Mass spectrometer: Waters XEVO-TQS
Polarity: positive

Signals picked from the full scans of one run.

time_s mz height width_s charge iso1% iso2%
108 112.744 2.4e6 10 - - -
108 70.027 2.2e6 11 - - -
109 144.060 4.2e6 102 - - -
109 87.767 3.5e6 28 - - -
109 133.173 3.0e6 7 - - -
109 132.149 2.6e6 9 - - -
109 106.148 2.1e6 7 - - -
110 148.735 3.6e6 185 - - -
110 183.124 3.1e6 8 - - -
110 60.996 3.1e6 24 - - -
110 144.957 2.8e6 25 - - -
110 121.070 2.6e6 15 - - -
110 167.115 1.8e6 8 - - -
111 97.182 2.6e6 9 - - -
111 156.036 2.5e6 9 - - -
111 99.935 2.4e6 12 - - -
111 163.080 2.2e6 8 - - -
112 61.188 3.5e6 164 - - -
112 87.959 3.2e6 82 - - -
112 121.005 3.0e6 6 - - -
112 144.252 2.8e6 26 - - -
112 144.701 2.4e6 15 - - -
113 123.503 3.4e6 32 - - -
113 128.306 3.3e6 49 - - -
113 143.740 2.6e6 10 - - -
113 138.809 2.6e6 22 - - -
113 100.128 2.5e6 7 - - -
113 129.843 2.4e6 13 - - -
114 97.630 3.5e6 22 - - -
114 74.382 3.4e6 170 - - -
114 159.942 3.1e6 8 - - -
114 120.877 3.0e6 7 - - -
114 97.053 3.0e6 4 - - -
114 120.749 2.8e6 11 - - -
114 131.636 2.8e6 17 - - -
114 60.548 2.8e6 11 - - -
114 74.766 2.6e6 8 - - -
114 55.873 2.6e6 46 - - -
114 133.878 2.5e6 15 - - -
114 218.793 2.5e6 25 - - -
114 121.134 2.5e6 9 - - -
114 139.001 2.0e6 7 - - -
115 218.601 2.4e6 8 - - -
115 174.863 2.2e6 8 - - -
115 144.765 2.1e6 16 - - -
115 185.238 1.8e6 9 - - -
116 56.193 2.9e6 43 - - -
116 85.077 2.8e6 12 - - -
116 84.629 2.1e6 15 - - -
117 133.942 3.4e6 25 - - -
117 60.612 3.2e6 137 - - -
117 165.450 3.0e6 58 - - -
117 140.730 3.0e6 110 - - -
117 127.666 2.9e6 18 - - -
117 103.842 2.2e6 9 - - -
117 156.612 2.2e6 8 - - -
117 157.060 1.8e6 5 - - -
118 138.873 3.5e6 19 - - -
118 88.344 2.7e6 21 - - -
118 55.937 2.6e6 15 - - -
118 121.582 2.4e6 9 - - -
118 75.086 2.2e6 16 - - -
119 219.177 4.0e6 32 - - -
119 140.666 2.5e6 16 - - -
119 56.257 2.4e6 15 - - -
119 156.868 2.3e6 10 - - -
119 119.148 2.2e6 6 - - -
120 199.134 3.8e6 65 - - -
120 130.804 3.5e6 22 - - -
120 127.858 2.9e6 11 - - -
120 84.885 2.8e6 47 - - -
120 105.827 2.1e6 8 - - -
121 159.366 4.5e6 86 - - -
121 144.188 3.7e6 69 - - -
121 150.464 2.5e6 19 - - -
121 256.958 2.3e6 21 - - -
121 160.134 2.2e6 11 - - -
122 149.184 4.4e6 112 - - -
122 116.330 3.3e6 12 - - -
122 117.611 3.2e6 39 - - -
122 132.085 2.9e6 35 - - -
122 161.479 2.8e6 31 - - -
122 145.213 2.6e6 28 - - -
122 129.779 2.6e6 11 - - -
122 165.898 2.3e6 24 - - -
123 142.523 3.2e6 13 - - -
123 183.509 3.1e6 41 - - -
123 111.399 3.0e6 27 - - -
123 170.893 3.0e6 7 - - -
123 144.829 2.7e6 6 - - -
123 161.927 2.5e6 8 - - -
123 156.996 2.5e6 19 - - -
123 106.020 2.3e6 11 - - -
124 115.754 4.6e6 34 - - -
124 133.109 3.6e6 22 - - -
124 132.149 3.5e6 7 - - -
124 75.022 3.4e6 9 - - -
124 143.868 3.2e6 134 - - -
124 132.021 3.1e6 74 - - -
124 113.192 2.9e6 7 - - -
124 99.743 2.8e6 9 - - -
124 56.129 2.4e6 20 - - -
124 156.292 2.3e6 9 - - -
125 127.986 3.4e6 10 - - -
126 87.447 3.8e6 23 - - -
126 115.882 3.7e6 37 - - -
126 88.215 3.5e6 44 - - -
126 56.001 3.0e6 13 - - -
126 129.907 2.9e6 17 - - -
126 156.740 2.8e6 20 - - -
126 113.128 2.6e6 42 - - -
126 118.444 2.5e6 8 - - -
126 143.484 2.4e6 4 - - -
126 198.622 2.3e6 8 - - -
126 97.118 2.2e6 11 - - -
127 97.566 2.7e6 12 - - -
127 131.829 2.6e6 29 - - -
127 133.942 2.4e6 8 - - -
127 73.485 2.0e6 8 - - -
127 165.834 1.9e6 7 - - -
127 139.065 1.7e6 9 - - -
128 278.730 3.8e6 172 - - -
128 96.925 2.4e6 20 - - -
128 55.809 2.4e6 26 - - -
129 115.562 2.8e6 30 - - -
129 131.893 2.7e6 39 - - -
129 132.917 2.5e6 10 - - -
129 156.164 1.9e6 12 - - -
130 199.198 4.2e6 74 - - -
130 140.922 3.6e6 87 - - -
130 279.242 3.5e6 70 - - -
130 219.305 3.4e6 6 - - -
130 116.202 3.3e6 92 - - -
130 177.489 3.2e6 42 - - -
130 141.050 3.1e6 65 - - -
130 279.434 2.9e6 16 - - -
130 114.986 2.7e6 5 - - -
130 128.370 2.6e6 16 - - -
130 85.077 2.6e6 8 - - -
130 139.129 2.5e6 4 - - -
130 122.414 2.4e6 17 - - -
130 184.661 2.3e6 10 - - -
131 145.085 3.0e6 15 - - -
131 143.996 3.0e6 32 - - -
131 159.878 2.7e6 11 - - -
131 141.307 2.6e6 15 - - -
131 96.797 2.5e6 10 - - -
132 145.149 3.0e6 19 - - -
132 130.227 2.8e6 18 - - -
132 144.701 2.5e6 7 - - -
132 139.257 2.3e6 8 - - -
132 87.639 2.3e6 39 - - -
132 145.213 2.2e6 12 - - -
132 130.612 2.2e6 8 - - -
132 178.065 2.2e6 4 - - -
133 149.312 3.9e6 115 - - -
133 130.996 3.2e6 7 - - -
133 199.390 2.9e6 9 - - -
133 113.000 2.4e6 13 - - -
133 217.128 2.2e6 10 - - -
134 115.690 3.2e6 11 - - -
134 198.686 3.2e6 58 - - -
134 198.557 2.8e6 11 - - -
134 112.808 2.7e6 20 - - -
134 162.184 2.3e6 21 - - -
134 130.548 2.3e6 9 - - -
134 131.252 2.2e6 6 - - -
135 218.921 2.8e6 12 - - -
135 132.853 2.6e6 15 - - -
135 278.602 2.3e6 11 - - -
136 130.868 3.4e6 33 - - -
136 87.703 3.2e6 27 - - -
136 180.435 2.6e6 29 - - -
137 87.831 3.5e6 39 - - -
137 110.567 2.9e6 9 - - -
137 218.857 2.6e6 21 - - -
137 142.523 2.5e6 6 - - -
137 198.622 2.4e6 6 - - -
137 99.935 2.4e6 8 - - -
137 139.065 2.2e6 15 - - -
137 105.699 1.8e6 10 - - -
138 142.651 3.5e6 33 - - -
138 159.942 2.8e6 9 - - -
138 75.022 2.7e6 13 - - -
138 97.053 2.4e6 8 - - -
139 131.764 3.3e6 25 - - -
139 144.252 3.0e6 21 - - -
139 162.056 2.4e6 10 - - -
139 133.237 2.4e6 23 - - -
139 171.021 2.1e6 19 - - -
139 56.257 2.0e6 7 - - -
139 132.341 1.7e6 14 - - -
140 85.141 3.4e6 53 - - -
140 55.937 3.2e6 39 - - -
140 84.949 3.1e6 32 - - -
140 132.277 3.1e6 23 - - -
140 55.873 2.6e6 16 - - -
140 97.118 2.2e6 10 - - -
140 155.716 2.2e6 6 - - -
141 123.503 2.9e6 42 - - -
